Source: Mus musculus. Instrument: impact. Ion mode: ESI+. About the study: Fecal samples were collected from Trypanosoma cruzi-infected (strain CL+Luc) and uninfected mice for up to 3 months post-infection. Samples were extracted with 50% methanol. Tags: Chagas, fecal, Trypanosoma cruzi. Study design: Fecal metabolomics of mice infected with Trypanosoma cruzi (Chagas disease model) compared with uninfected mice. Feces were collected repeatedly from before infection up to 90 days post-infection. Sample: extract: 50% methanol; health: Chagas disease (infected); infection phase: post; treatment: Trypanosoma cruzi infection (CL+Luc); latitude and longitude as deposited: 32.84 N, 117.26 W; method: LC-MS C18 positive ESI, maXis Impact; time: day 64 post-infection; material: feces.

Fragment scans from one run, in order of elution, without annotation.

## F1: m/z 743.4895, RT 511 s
743.488 (100), 117.098 (5), 175.138 (4), 709.433 (4), 389.254 (3), 447.293 (3), 157.109 (3), 593.355 (3), 651.398 (3), 186.130 (3), 233.181 (3), 535.311 (3), 157.127 (3), 477.269 (3), 419.226 (3), 505.332 (2), 115.082 (2), 331.212 (2), 103.045 (2), 563.381 (2), 99.087 (2), 313.203 (2), 361.185 (2), 108.093 (2), 215.151 (2), 429.280 (1), 621.424 (1), 147.070 (1), 87.050 (1), 710.444 (1), 81.038 (1), 714.487 (1), 715.471 (1), 652.409 (1)

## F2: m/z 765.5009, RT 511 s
765.500 (100), 175.139 (6), 117.097 (6), 389.252 (5), 186.129 (3), 637.382 (3), 447.296 (3), 103.046 (3), 313.202 (3), 99.087 (3), 695.427 (3), 157.130 (3), 579.334 (3), 157.109 (3), 233.179 (3), 505.338 (3), 753.463 (2), 115.083 (2), 347.171 (2), 87.052 (2), 405.211 (2), 521.290 (2), 165.089 (2), 81.039 (2), 563.378 (1), 331.212 (1), 696.431 (1), 244.170 (1), 448.297 (1), 215.151 (1), 621.419 (1), 638.381 (1), 736.490 (1), 737.505 (1), 506.345 (1), 131.077 (1)

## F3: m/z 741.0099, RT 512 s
117.097 (100), 175.140 (88), 447.298 (47), 157.127 (41), 233.178 (39), 389.251 (39), 651.391 (37), 737.490 (36), 709.438 (35), 593.355 (34), 99.088 (33), 477.267 (30), 103.047 (29), 157.111 (29), 419.226 (26), 186.130 (26), 505.335 (24), 361.187 (24), 535.310 (22), 205.115 (22), 87.053 (20), 115.080 (20), 563.376 (19), 621.414 (19), 313.202 (18), 737.793 (16), 738.482 (15), 331.212 (15), 291.222 (14), 710.435 (14), 737.006 (13), 172.098 (13), 737.984 (13), 714.482 (12), 390.256 (12), 525.856 (12)

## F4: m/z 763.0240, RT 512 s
117.096 (100), 175.138 (94), 759.510 (61), 233.179 (50), 695.423 (39), 157.128 (35), 157.109 (35), 447.301 (34), 760.013 (33), 637.376 (32), 389.252 (31), 505.337 (30), 186.130 (30), 87.049 (27), 313.202 (27), 521.294 (24), 753.467 (24), 115.082 (22), 405.212 (19), 579.335 (19), 103.045 (19), 463.255 (17), 760.518 (16), 163.103 (16), 737.505 (16), 638.382 (15), 99.086 (15), 563.379 (15), 215.152 (14), 191.096 (14), 165.084 (14), 621.416 (14), 131.077 (14), 347.168 (13), 234.185 (13), 291.220 (13)

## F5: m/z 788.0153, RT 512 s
788.016 (100), 117.098 (13), 175.139 (10), 233.178 (6), 447.296 (6), 186.127 (6), 157.110 (6), 681.402 (4), 157.126 (4), 739.440 (3), 87.050 (3), 389.251 (3), 99.086 (3), 115.081 (3), 505.334 (3), 215.150 (3), 623.363 (3), 131.077 (3), 391.197 (3), 133.090 (2), 177.118 (2), 333.155 (2), 507.275 (2), 448.302 (2), 244.171 (2), 653.409 (2), 331.214 (2), 283.180 (2), 216.121 (2), 81.038 (2), 449.238 (2), 158.082 (2), 511.343 (2), 737.500 (2), 313.201 (2), 565.318 (2)

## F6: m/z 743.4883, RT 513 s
743.488 (100), 117.097 (6), 175.138 (5), 389.253 (4), 709.439 (4), 99.087 (3), 186.129 (3), 447.295 (3), 361.185 (3), 419.227 (3), 593.354 (3), 535.310 (3), 651.396 (3), 505.335 (2), 233.181 (2), 157.110 (2), 115.082 (2), 563.376 (2), 477.271 (2), 103.045 (2), 331.214 (2), 147.071 (1), 371.245 (1), 87.050 (1), 108.093 (1), 710.438 (1), 714.486 (1), 205.112 (1), 652.397 (1), 313.201 (1), 177.120 (1), 679.461 (1), 255.159 (1)

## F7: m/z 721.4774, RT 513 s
721.474 (100), 117.098 (5), 447.296 (4), 175.138 (4), 233.179 (3), 607.374 (3), 389.254 (3), 491.286 (3), 433.243 (3), 331.213 (2), 549.326 (2), 186.130 (2), 157.129 (2), 505.335 (2), 103.046 (2), 375.203 (2), 665.406 (2), 313.203 (2), 99.086 (2), 108.091 (2), 718.127 (1), 371.243 (1), 115.083 (1), 692.485 (1), 692.965 (1), 718.796 (1), 255.162 (1), 87.053 (1), 718.477 (1), 215.150 (1), 563.383 (1), 503.322 (1), 157.109 (1), 621.423 (1), 608.372 (1), 666.417 (1)

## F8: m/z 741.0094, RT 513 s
117.098 (100), 175.138 (66), 389.253 (51), 737.495 (45), 186.131 (39), 157.110 (38), 447.294 (36), 99.088 (34), 115.083 (34), 419.232 (34), 233.180 (33), 651.392 (31), 709.440 (31), 505.336 (30), 593.352 (30), 157.127 (29), 103.045 (29), 313.206 (27), 147.073 (22), 331.210 (22), 361.190 (22), 535.305 (21), 87.051 (21), 205.113 (20), 738.500 (20), 738.007 (20), 710.439 (19), 679.460 (19), 477.270 (18), 371.247 (17), 108.092 (17), 714.484 (17), 621.420 (16), 255.162 (15), 563.381 (14), 714.992 (14)

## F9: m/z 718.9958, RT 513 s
117.097 (100), 175.139 (84), 447.297 (58), 433.245 (53), 103.047 (45), 665.406 (42), 389.250 (40), 607.370 (39), 233.180 (38), 715.478 (36), 549.331 (35), 99.088 (33), 375.202 (28), 157.127 (27), 186.129 (26), 491.288 (23), 115.083 (23), 692.465 (22), 692.969 (20), 157.112 (19), 371.244 (19), 563.383 (19), 715.973 (18), 331.213 (18), 87.050 (17), 108.093 (17), 291.217 (16), 313.201 (16), 317.162 (15), 429.285 (15), 219.130 (15), 133.092 (15), 505.341 (15), 487.323 (14), 664.768 (13), 664.101 (13)

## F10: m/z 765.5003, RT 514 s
765.500 (100), 117.097 (9), 175.137 (8), 389.254 (4), 447.293 (4), 405.210 (4), 331.213 (3), 157.128 (3), 233.179 (3), 505.343 (3), 99.088 (3), 695.419 (3), 753.466 (3), 186.129 (3), 463.253 (2), 579.340 (2), 87.051 (2), 108.092 (2), 291.220 (2), 115.081 (2), 157.111 (2), 637.381 (2), 103.047 (2), 563.382 (2), 467.317 (2), 754.458 (2), 177.121 (2), 313.202 (2), 679.462 (2), 163.101 (2), 696.425 (1), 487.323 (1), 521.291 (1), 81.040 (1), 621.420 (1), 429.282 (1)

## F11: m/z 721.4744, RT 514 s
721.474 (100), 175.139 (5), 117.097 (5), 433.244 (4), 389.257 (3), 491.284 (3), 607.369 (3), 447.295 (3), 157.126 (2), 103.045 (2), 665.407 (2), 549.324 (2), 331.211 (2), 186.130 (2), 233.179 (2), 375.203 (2), 157.114 (2), 161.085 (2), 87.051 (2), 371.245 (2), 692.468 (2), 692.978 (2), 505.336 (1), 99.086 (1), 179.104 (1), 718.466 (1), 255.159 (1), 313.201 (1), 317.162 (1), 621.420 (1), 115.080 (1), 133.092 (1), 563.377 (1), 719.485 (1), 666.417 (1), 492.286 (1)

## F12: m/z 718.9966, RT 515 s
117.097 (100), 175.137 (88), 157.127 (58), 103.045 (48), 665.406 (47), 433.243 (46), 389.256 (46), 505.336 (44), 607.370 (41), 108.093 (39), 447.295 (37), 375.204 (35), 491.287 (35), 549.333 (33), 99.088 (33), 692.477 (31), 233.178 (31), 313.202 (29), 161.087 (28), 715.481 (28), 563.375 (27), 621.422 (25), 186.130 (23), 115.083 (21), 666.410 (21), 550.319 (16), 658.772 (16), 291.215 (15), 715.982 (15), 179.103 (15), 331.216 (14), 692.973 (14), 87.051 (14), 215.151 (13), 255.162 (12)

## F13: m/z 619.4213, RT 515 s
117.097 (100), 175.138 (69), 389.252 (68), 447.293 (58), 115.082 (49), 233.179 (48), 331.216 (46), 87.051 (46), 133.092 (37), 313.202 (36), 99.088 (35), 481.266 (31), 177.115 (31), 166.094 (30), 616.404 (30), 390.258 (29), 505.330 (27), 616.725 (27), 89.066 (24), 157.131 (24), 561.365 (24), 583.403 (24), 583.904 (23), 103.044 (22), 584.399 (22), 551.346 (21), 561.722 (21)

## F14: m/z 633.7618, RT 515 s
117.098 (100), 389.254 (91), 447.294 (89), 505.337 (63), 175.140 (60), 563.373 (54), 621.419 (47), 133.092 (44), 313.203 (38), 331.213 (36), 233.178 (33), 255.162 (31), 506.338 (27), 371.240 (27), 115.083 (26), 576.051 (26), 448.294 (24), 177.116 (23), 487.326 (23), 506.307 (22), 87.052 (22), 89.067 (22), 535.335 (21), 157.126 (21), 390.256 (20), 561.361 (20), 631.068 (19), 564.379 (19), 477.289 (18), 448.268 (18), 583.324 (18), 525.294 (17), 630.401 (16), 144.084 (16), 630.731 (16)

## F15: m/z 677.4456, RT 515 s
677.447 (100), 641.436 (39), 641.942 (30), 674.100 (19), 674.426 (16), 674.766 (12), 675.100 (12), 117.098 (11), 175.138 (11), 620.411 (10), 642.439 (8), 389.255 (8), 447.297 (7), 131.075 (7), 620.082 (6), 233.179 (6), 563.377 (5), 505.340 (5), 461.272 (5), 99.086 (5), 675.414 (5), 620.747 (5), 642.943 (4), 462.278 (4), 635.398 (3), 424.160 (3), 653.066 (3), 331.212 (3), 403.234 (3), 157.111 (3), 361.218 (3), 579.376 (2), 643.431 (2), 675.782 (2)

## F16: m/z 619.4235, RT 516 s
117.097 (100), 389.255 (65), 175.137 (62), 447.297 (59), 133.092 (50), 313.200 (38), 331.210 (37), 157.127 (36), 505.334 (35), 539.311 (32), 89.067 (32), 563.380 (31), 115.082 (30), 448.298 (29), 481.263 (27), 177.117 (24), 99.087 (24), 597.345 (24), 233.181 (23), 600.381 (20), 616.069 (19), 561.714 (18), 491.311 (18), 425.267 (18), 455.276 (18), 506.341 (18), 433.272 (17), 429.283 (17), 567.338 (17)

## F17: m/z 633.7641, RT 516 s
505.336 (100), 175.138 (94), 117.097 (92), 389.256 (89), 447.293 (80), 563.376 (64), 621.420 (45), 331.211 (45), 371.242 (42), 157.110 (40), 313.202 (40), 506.338 (35), 448.299 (33), 233.179 (33), 157.128 (32), 576.385 (30), 429.282 (29), 631.403 (28), 133.089 (25), 99.088 (25), 255.159 (25), 525.289 (24), 630.402 (23), 391.232 (22), 387.240 (22), 630.734 (20), 89.068 (20), 390.252 (20), 622.415 (20), 477.284 (19), 593.366 (19), 631.077 (19)

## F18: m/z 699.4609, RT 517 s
699.462 (100), 117.097 (8), 175.139 (5), 639.434 (4), 157.129 (4), 233.181 (3), 697.090 (3), 621.392 (3), 89.068 (3), 670.462 (3), 447.256 (3), 87.050 (3), 115.080 (3), 679.433 (3), 389.216 (3), 117.062 (3), 505.303 (2), 697.427 (2), 133.090 (2), 99.087 (2), 639.761 (2), 177.118 (2), 696.219 (2), 697.754 (2), 563.349 (2), 331.177 (2), 157.112 (2), 653.410 (2), 176.140 (2), 696.438 (2), 313.205 (1), 448.266 (1), 255.159 (1), 487.327 (1), 670.965 (1), 681.432 (1)

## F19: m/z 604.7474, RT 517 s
117.097 (100), 447.293 (74), 389.251 (63), 133.091 (60), 331.211 (51), 563.377 (50), 175.137 (48), 505.331 (42), 549.361 (41), 115.082 (41), 313.205 (40), 437.240 (39), 177.117 (34), 553.315 (32), 602.063 (28), 87.049 (27), 495.284 (26), 255.162 (24), 157.127 (23), 462.282 (23), 601.731 (23), 371.249 (22), 89.067 (21), 498.802 (20)

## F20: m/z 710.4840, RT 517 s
117.097 (100), 707.466 (81), 175.139 (74), 157.129 (43), 707.965 (41), 654.436 (38), 654.773 (34), 708.451 (34), 665.409 (33), 706.965 (32), 99.087 (30), 579.376 (27), 505.325 (26), 375.200 (24), 133.091 (23), 707.720 (22), 103.043 (21), 708.125 (20), 535.346 (20), 233.178 (20), 607.372 (19), 491.274 (19), 221.147 (19), 708.791 (19), 595.371 (19), 707.231 (19), 283.177 (19), 433.241 (19), 361.224 (19), 331.216 (18), 108.093 (18), 549.335 (17), 477.304 (17), 115.081 (17), 419.258 (17), 654.108 (17)

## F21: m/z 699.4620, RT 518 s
699.461 (100), 117.097 (6), 175.139 (5), 447.260 (3), 621.385 (3), 389.248 (3), 447.292 (3), 670.461 (3), 87.051 (3), 679.434 (3), 505.298 (2), 389.217 (2), 563.344 (2), 117.062 (2), 670.963 (2), 157.126 (2), 157.110 (2), 81.038 (2), 505.331 (2), 639.767 (2), 697.090 (2), 371.243 (2), 108.091 (1), 186.129 (1), 115.081 (1), 133.091 (1), 233.180 (1), 313.203 (1), 331.213 (1), 166.096 (1), 639.424 (1), 697.428 (1), 144.084 (1), 448.264 (1), 487.316 (1), 99.087 (1)

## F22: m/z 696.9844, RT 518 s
117.097 (100), 175.139 (95), 389.258 (66), 233.181 (63), 447.260 (51), 389.221 (49), 670.458 (49), 679.425 (48), 693.458 (42), 157.127 (42), 563.341 (41), 133.089 (41), 447.292 (38), 505.303 (38), 117.062 (34), 621.382 (33), 99.088 (30), 87.053 (26), 639.422 (26), 177.116 (24), 670.962 (23), 313.203 (23), 144.083 (23), 331.218 (22), 175.101 (21), 371.243 (21), 186.129 (21), 390.256 (20), 680.430 (19), 639.746 (19), 622.391 (19), 157.107 (19), 506.316 (18), 635.090 (18), 564.344 (18), 108.092 (18)

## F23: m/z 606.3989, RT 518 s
606.398 (100), 389.253 (15), 447.294 (15), 117.097 (13), 505.337 (11), 603.403 (8), 437.238 (8), 563.375 (7), 604.377 (7), 371.243 (7), 133.092 (6), 553.325 (6), 175.138 (5), 520.836 (5), 462.283 (5), 331.210 (4), 313.198 (4), 233.178 (4), 144.082 (4), 520.323 (4), 433.764 (4), 604.695 (4), 166.095 (4), 551.362 (3), 375.222 (3), 495.281 (3), 177.117 (3), 99.087 (3), 429.283 (3), 89.069 (3), 549.334 (3), 564.380 (3)

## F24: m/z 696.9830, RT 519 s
117.097 (100), 175.139 (81), 693.469 (52), 389.247 (51), 447.266 (51), 233.178 (50), 621.393 (47), 670.454 (47), 563.345 (45), 133.092 (41), 117.060 (39), 505.325 (39), 115.081 (38), 99.088 (38), 389.219 (38), 679.430 (37), 313.202 (36), 670.958 (33), 639.418 (32), 639.760 (24), 157.128 (20), 87.051 (20), 186.128 (19), 331.209 (19), 108.092 (19), 177.118 (18), 175.103 (18), 640.104 (18), 89.066 (17), 564.363 (17), 681.446 (16), 694.108 (16), 331.175 (16), 693.783 (16), 693.985 (16), 390.261 (15)

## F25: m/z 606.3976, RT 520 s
606.396 (100), 389.254 (15), 447.292 (13), 117.097 (12), 175.138 (9), 505.341 (9), 603.399 (8), 563.380 (7), 331.211 (6), 520.322 (6), 433.266 (6), 133.092 (6), 313.208 (6), 604.411 (5), 404.240 (4), 462.285 (4), 603.711 (4), 578.366 (4), 89.069 (4), 87.051 (4), 157.125 (4), 491.300 (4), 437.238 (3), 553.321 (3), 491.805 (3), 604.378 (3), 375.719 (3), 375.224 (3), 371.245 (3), 233.179 (3), 387.238 (3)

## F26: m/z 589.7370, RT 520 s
389.251 (100), 117.098 (96), 505.330 (83), 447.291 (80), 393.209 (77), 175.140 (70), 313.202 (66), 567.335 (58), 587.049 (57), 371.241 (53), 133.092 (52), 99.087 (50), 469.289 (50), 157.126 (46), 331.211 (45), 451.258 (39), 563.368 (37), 255.161 (35), 429.283 (35), 506.336 (34), 115.082 (33), 87.051 (29), 233.179 (28), 177.117 (28), 509.296 (28), 186.129 (27), 527.340 (26), 103.045 (26)

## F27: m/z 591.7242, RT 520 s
591.723 (100), 447.295 (11), 117.097 (10), 389.254 (10), 505.338 (7), 563.381 (6), 313.206 (6), 331.210 (5), 393.212 (5), 175.136 (5), 233.178 (4), 469.293 (4), 448.303 (4), 89.066 (4), 589.377 (4), 567.336 (4), 527.330 (4), 87.050 (4), 556.350 (3), 177.116 (3), 371.242 (3), 589.030 (3), 506.339 (3), 115.082 (3), 382.228 (3), 588.701 (3), 411.251 (3), 166.096 (3), 469.794 (3), 451.250 (3), 440.266 (3), 157.109 (3), 445.288 (3), 411.751 (2), 157.125 (2)

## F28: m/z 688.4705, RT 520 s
685.114 (100), 685.456 (93), 684.785 (92), 175.139 (56), 447.258 (53), 117.098 (48), 115.082 (44), 157.128 (40), 621.381 (40), 505.303 (37), 629.428 (36), 679.419 (33), 447.292 (32), 684.442 (31), 117.060 (31), 629.760 (29), 685.223 (29), 313.199 (27), 563.339 (25), 108.093 (24), 87.050 (23), 389.256 (22), 685.719 (20), 331.179 (19), 331.214 (19), 233.178 (18), 669.437 (18), 99.085 (17), 389.215 (17), 669.770 (17), 622.384 (16), 684.932 (16), 564.346 (15), 175.105 (15), 291.221 (15), 685.799 (15)

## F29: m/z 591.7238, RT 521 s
591.721 (100), 389.255 (18), 117.097 (13), 505.336 (11), 447.296 (10), 331.212 (9), 175.137 (9), 393.210 (7), 563.380 (6), 371.240 (6), 567.336 (6), 313.201 (6), 133.093 (5), 440.268 (5), 81.036 (5), 506.338 (5), 588.699 (5), 411.246 (4), 255.160 (4), 448.299 (4), 115.081 (4), 469.296 (4), 144.082 (4), 451.252 (4), 564.380 (4), 498.316 (4), 585.374 (4), 589.035 (4), 233.179 (3), 390.254 (3), 87.051 (3), 411.748 (3)

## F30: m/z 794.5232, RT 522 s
794.523 (100), 117.098 (8), 186.129 (6), 175.138 (5), 389.254 (5), 753.462 (4), 157.127 (4), 447.296 (4), 157.111 (4), 99.088 (3), 521.294 (3), 637.379 (3), 505.335 (3), 791.518 (3), 233.179 (3), 215.150 (3), 405.213 (3), 695.424 (3), 463.255 (3), 579.334 (3), 331.211 (2), 621.420 (2), 103.045 (2), 313.202 (2), 347.174 (2), 791.841 (2), 115.082 (2), 163.104 (2), 563.373 (2), 87.052 (1), 754.463 (1), 244.169 (1), 696.422 (1), 737.495 (1), 165.089 (1), 289.133 (1)
